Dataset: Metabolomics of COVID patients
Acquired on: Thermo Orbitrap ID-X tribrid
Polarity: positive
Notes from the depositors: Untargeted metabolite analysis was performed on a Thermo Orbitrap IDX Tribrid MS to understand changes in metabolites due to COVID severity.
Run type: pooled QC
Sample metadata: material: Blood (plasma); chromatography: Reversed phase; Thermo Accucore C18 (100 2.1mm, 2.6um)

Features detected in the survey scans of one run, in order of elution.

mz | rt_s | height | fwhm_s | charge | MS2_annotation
346.009 | 559 | 6.3e6 | 326 | - |
310.201 | 562 | 2.5e6 | 6 | 1 |
84.960 | 563 | 1.4e7 | 3 | - |
84.960 | 565 | 1.4e7 | 2 | - |
84.960 | 566 | 1.4e7 | 2 | - |
116.986 | 567 | 7.4e6 | 4 | - |
84.960 | 568 | 1.4e7 | 3 | - |
116.986 | 568 | 7.9e6 | 7 | - |
84.960 | 571 | 1.4e7 | 6 | 1 |
84.960 | 576 | 1.4e7 | 9 | - |
116.986 | 576 | 7.8e6 | 7 | - |
84.960 | 581 | 1.3e7 | 2 | - |
134.959 | 581 | 2.1e6 | 32 | - |
332.243 | 582 | 2.6e6 | 5 | 1 |
84.960 | 582 | 1.3e7 | 5 | - |
101.009 | 582 | 2.0e6 | 5 | - |
84.960 | 584 | 1.2e7 | 2 | - |
84.960 | 586 | 1.1e7 | 4 | - |
321.133 | 590 | 1.1e7 | 5 | 1 |
84.960 | 590 | 8.7e6 | 3 | - |
303.123 | 590 | 3.2e6 | 5 | 1 |
335.149 | 590 | 2.6e6 | 5 | 1 |
84.960 | 592 | 6.7e6 | 3 | - |
316.248 | 607 | 3.3e6 | 4 | 1 |
200.237 | 611 | 2.7e6 | 4 | 1 |
342.264 | 611 | 2.1e6 | 5 | 1 |
288.290 | 612 | 5.8e7 | 4 | 1 |
286.274 | 612 | 2.7e6 | 4 | 1 |
244.263 | 613 | 1.2e7 | 4 | 1 |
304.285 | 614 | 1.1e7 | 4 | 1 |
226.180 | 614 | 4.3e6 | 4 | 1 |
244.191 | 614 | 3.0e6 | 4 | 1 |
228.196 | 614 | 7.4e6 | 4 | 1 |
344.279 | 614 | 2.9e6 | 4 | 1 |
412.321 | 615 | 2.5e7 | 4 | 1 |
316.321 | 617 | 2.0e7 | 4 | 1 |
370.295 | 617 | 3.3e6 | 4 | 1 |
272.295 | 617 | 3.9e6 | 5 | 1 |
332.331 | 618 | 2.5e6 | 4 | 1 |
332.316 | 618 | 2.3e6 | 5 | 1 |
177.087 | 619 | 2.4e6 | 20 | 1 |
101.009 | 621 | 2.1e6 | 6 | - |
299.183 | 622 | 4.5e6 | 4 | 1 |
183.081 | 622 | 2.1e6 | 4 | 1 |
415.212 | 623 | 1.0e7 | 5 | 1 |
149.096 | 623 | 9.0e6 | 5 | 1 |
437.193 | 624 | 9.8e6 | 9 | 1 |
474.285 | 624 | 2.6e6 | 5 | 1 |
387.193 | 624 | 4.8e6 | 4 | 1 |
426.358 | 624 | 2.1e6 | 4 | 1 | C25H48NO4+
466.316 | 627 | 5.0e6 | 4 | 1 |
277.180 | 629 | 2.6e6 | 4 | 1 |
187.071 | 629 | 2.0e6 | 17 | - |
87.081 | 629 | 2.1e6 | 5 | - |
281.173 | 629 | 2.1e6 | 4 | 1 |
235.169 | 630 | 2.3e6 | 4 | 1 |
219.211 | 631 | 6.1e6 | 4 | 1 |
277.214 | 631 | 5.8e6 | 4 | 1 |
343.295 | 632 | 2.5e6 | 4 | 1 |
450.321 | 633 | 3.9e6 | 5 | 1 |
149.023 | 634 | 4.2e6 | 4 | 1 |
279.159 | 634 | 2.2e6 | 4 | 1 |
301.141 | 635 | 5.4e6 | 4 | 1 |
143.082 | 635 | 2.4e6 | 26 | - | C6H11N2O2+
87.081 | 636 | 3.6e6 | 6 | - |
395.277 | 637 | 2.2e6 | 6 | 1 |
187.071 | 637 | 2.1e6 | 25 | - |
134.959 | 639 | 2.8e6 | 16 | - |
512.335 | 641 | 3.4e6 | 6 | 1 |
189.087 | 645 | 9.1e6 | 205 | - | C7H13N2O4+
507.329 | 645 | 5.3e6 | 4 | 1 |
551.356 | 645 | 3.2e6 | 4 | 1 |
235.093 | 646 | 1.8e7 | 93 | - |
419.277 | 646 | 6.7e6 | 4 | 1 |
463.303 | 646 | 6.6e6 | 4 | 1 |
375.250 | 646 | 2.2e6 | 4 | 1 |
134.959 | 646 | 2.9e6 | 7 | 1 |
84.960 | 648 | 2.8e6 | 6 | - |
116.986 | 649 | 2.0e6 | 2 | - |
143.082 | 651 | 2.5e6 | 35 | - | C6H11N2O2+
101.009 | 652 | 8.1e6 | 26 | 1 |
134.959 | 652 | 3.2e6 | 20 | - |
133.035 | 653 | 4.8e6 | 55 | 1 |
116.986 | 653 | 2.5e6 | 5 | - |
337.235 | 654 | 3.7e6 | 4 | 1 |
315.253 | 654 | 2.5e6 | 4 | 1 |
226.098 | 654 | 2.1e6 | 4 | 1 |
119.019 | 655 | 2.0e6 | 19 | - |
116.986 | 657 | 3.3e6 | 3 | - |
101.009 | 660 | 6.7e6 | 5 | - |
84.960 | 660 | 5.8e6 | 3 | - |
353.266 | 662 | 5.9e7 | 4 | 1 |
331.284 | 662 | 1.0e7 | 4 | 1 |
313.274 | 662 | 7.1e6 | 4 | 1 |
415.237 | 662 | 2.5e6 | 5 | 1 |
399.259 | 662 | 2.3e6 | 5 | 1 |
87.081 | 663 | 5.4e6 | 45 | - |
84.960 | 664 | 7.8e6 | 5 | - |
101.009 | 665 | 6.3e6 | 4 | - |
84.960 | 673 | 1.4e7 | 3 | - |
